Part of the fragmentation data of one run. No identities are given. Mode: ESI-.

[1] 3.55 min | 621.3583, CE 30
peak 301.2190 100, peak 346.7183 89, peak 574.6785 83

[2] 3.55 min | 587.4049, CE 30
peak 288.2928 100, peak 513.3690 62, peak 96.1258 19, peak 506.6974 18

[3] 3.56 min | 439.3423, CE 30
peak 395.2948 100, peak 59.0139 33, peak 381.3402 31, peak 339.2313 27, peak 140.0690 20, peak 171.9382 19

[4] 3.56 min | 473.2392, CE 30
peak 59.0139 100, peak 87.0091 36, peak 432.7533 21, peak 57.0346 21

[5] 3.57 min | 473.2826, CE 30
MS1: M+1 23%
peak 473.2829 100, peak 59.0138 6, peak 87.0633 2, peak 470.7899 2, peak 113.0613 2, peak 169.0871 2

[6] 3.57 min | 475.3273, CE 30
peak 59.0138 100, peak 439.0931 22, peak 76.0336 18, peak 247.9503 18

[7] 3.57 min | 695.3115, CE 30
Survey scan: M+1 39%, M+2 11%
peak 695.3121 100, peak 301.2193 5, peak 653.3025 4, peak 302.2235 3, peak 102.0899 2, peak 443.9053 2, peak 78.9589 2, peak 188.9598 2, peak 190.8128 2, peak 87.0086 2

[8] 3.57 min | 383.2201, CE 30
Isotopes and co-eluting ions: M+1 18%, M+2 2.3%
peak 302.2207 100, peak 59.0140 24, peak 258.2316 20, peak 301.2182 18, peak 354.9842 8, peak 55.0757 7, peak 360.7753 7

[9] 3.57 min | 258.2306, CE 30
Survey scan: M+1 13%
peak 87.0090 100, peak 59.0138 73, peak 105.3616 60, peak 176.3509 60, peak 55.8856 58, peak 79.5585 57

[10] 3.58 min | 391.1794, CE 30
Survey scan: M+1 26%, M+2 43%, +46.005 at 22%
peak 219.0514 100, peak 59.0140 17, peak 391.1812 9, peak 237.7265 5, peak 87.0088 4

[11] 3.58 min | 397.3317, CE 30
peak 397.3353 100, peak 301.2186 33, peak 379.3268 17, peak 83.0997 13, peak 339.2922 12, peak 142.1869 11, peak 386.2143 11, peak 184.8608 10

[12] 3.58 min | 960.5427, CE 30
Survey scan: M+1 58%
peak 281.2501 100, peak 152.9965 41, peak 167.0698 30, peak 128.9451 28, peak 560.9260 28

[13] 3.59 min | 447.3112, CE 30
peak 225.0090 100, peak 59.0139 81, peak 379.1788 47, peak 99.0453 42, peak 251.0008 38

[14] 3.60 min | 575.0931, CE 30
peak 284.9744 100, peak 353.0388 52, peak 301.2189 15, peak 442.8099 13, peak 61.0367 12, peak 114.9809 11, peak 145.9331 11, peak 259.1426 10, peak 203.9776 10

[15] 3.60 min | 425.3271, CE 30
peak 425.3297 100, peak 59.0140 44, peak 178.1722 13

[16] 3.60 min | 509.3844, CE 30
peak 493.1401 100, peak 425.0750 40, peak 494.1411 29, peak 293.0724 9, peak 426.0787 8, peak 65.9367 7, peak 59.0138 7, peak 94.1024 6

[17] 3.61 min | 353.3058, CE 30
peak 59.0137 100, peak 158.9999 85, peak 177.1995 78, peak 87.0087 70, peak 68.8917 66

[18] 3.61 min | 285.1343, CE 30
peak 59.0140 100, peak 267.1957 66, peak 102.9081 35, peak 113.0584 34, peak 87.0089 31, peak 134.0812 27

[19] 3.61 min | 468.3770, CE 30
peak 59.0138 100, peak 87.0089 42, peak 241.7821 36, peak 340.6791 35

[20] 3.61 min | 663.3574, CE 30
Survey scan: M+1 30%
peak 301.2181 100, peak 257.2286 25, peak 100.9337 16, peak 115.1262 11

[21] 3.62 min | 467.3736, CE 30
peak 270.2522 100, peak 269.2488 39, peak 467.3756 18, peak 196.0380 11

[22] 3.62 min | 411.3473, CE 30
peak 411.3525 100, peak 393.3379 9, peak 59.0139 9, peak 87.0090 7, peak 192.9085 6, peak 389.1631 6, peak 53.0016 5

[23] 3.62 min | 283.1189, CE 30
peak 83.0502 100, peak 239.2014 94, peak 239.1642 83, peak 99.0449 69, peak 125.1151 63

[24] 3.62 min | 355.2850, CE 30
peak 59.0139 100, peak 297.2419 64, peak 65.0372 51

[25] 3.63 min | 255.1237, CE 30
peak 255.1243 100, peak 87.0088 69

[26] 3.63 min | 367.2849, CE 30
peak 367.2810 100, peak 323.2954 29, peak 186.9476 26, peak 313.6751 22

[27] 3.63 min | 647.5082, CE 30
peak 301.2166 100, peak 302.2211 98, peak 257.2290 29, peak 145.0511 25, peak 258.2339 20, peak 113.0245 19, peak 100.9339 17, peak 295.2658 12, peak 629.1118 11, peak 269.2489 9, peak 534.5500 9

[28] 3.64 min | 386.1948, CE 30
peak 61.9883 100, peak 252.8922 29, peak 59.0139 25, peak 92.4047 23, peak 59.1121 21, peak 183.4214 21

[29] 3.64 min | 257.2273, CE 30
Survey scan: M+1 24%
peak 87.0091 100, peak 97.0663 71, peak 213.1151 68, peak 137.0603 64, peak 90.9343 61, peak 153.0919 55, peak 155.0711 55, peak 197.0828 48

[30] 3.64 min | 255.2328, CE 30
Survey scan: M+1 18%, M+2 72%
peak 255.2326 100, peak 255.1976 9, peak 255.2588 2, peak 255.1617 1, peak 255.1239 1

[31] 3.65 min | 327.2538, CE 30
peak 327.2513 100, peak 59.0138 25, peak 309.2449 20, peak 126.9211 8, peak 129.9418 8

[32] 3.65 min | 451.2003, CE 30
peak 219.0525 100, peak 407.3513 78, peak 291.0894 53, peak 391.1811 51, peak 57.0346 45, peak 266.9780 39, peak 195.9493 38, peak 79.0268 38, peak 163.0611 36, peak 359.1596 34, peak 160.0026 34

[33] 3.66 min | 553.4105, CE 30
peak 286.0483 100, peak 72.0050 99, peak 131.9837 94

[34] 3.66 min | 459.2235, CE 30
peak 59.0140 100, peak 459.2192 81, peak 362.9781 40, peak 139.1385 35, peak 91.0450 32

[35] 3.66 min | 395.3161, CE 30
peak 105.2845 100, peak 62.7960 95, peak 74.9658 95, peak 129.3992 95, peak 64.3863 92, peak 175.2661 89, peak 139.4904 88, peak 67.5266 87

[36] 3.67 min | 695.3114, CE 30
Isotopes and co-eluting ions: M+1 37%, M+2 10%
peak 695.3119 100, peak 653.3024 3, peak 78.9588 1, peak 427.1902 1, peak 205.1603 1

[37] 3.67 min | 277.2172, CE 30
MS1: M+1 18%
peak 277.2173 100, peak 59.0138 3

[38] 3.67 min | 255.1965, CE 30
peak 255.2327 100, peak 255.1983 8, peak 255.1229 1

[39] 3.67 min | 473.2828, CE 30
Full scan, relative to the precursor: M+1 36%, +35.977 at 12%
peak 473.2827 100, peak 59.0138 10, peak 52.5872 5, peak 68.1441 3, peak 73.5676 3

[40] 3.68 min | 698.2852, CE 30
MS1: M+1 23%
peak 236.5273 100, peak 95.7099 95, peak 132.4293 93, peak 106.4026 86, peak 131.5275 82

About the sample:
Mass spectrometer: Thermo Orbitrap ID-X Tribrid
Study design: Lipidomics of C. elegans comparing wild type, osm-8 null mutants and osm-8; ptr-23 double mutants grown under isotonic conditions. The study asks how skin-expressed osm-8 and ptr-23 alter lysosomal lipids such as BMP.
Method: negative mode lipidomics, C18
Run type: pooled QC
Sample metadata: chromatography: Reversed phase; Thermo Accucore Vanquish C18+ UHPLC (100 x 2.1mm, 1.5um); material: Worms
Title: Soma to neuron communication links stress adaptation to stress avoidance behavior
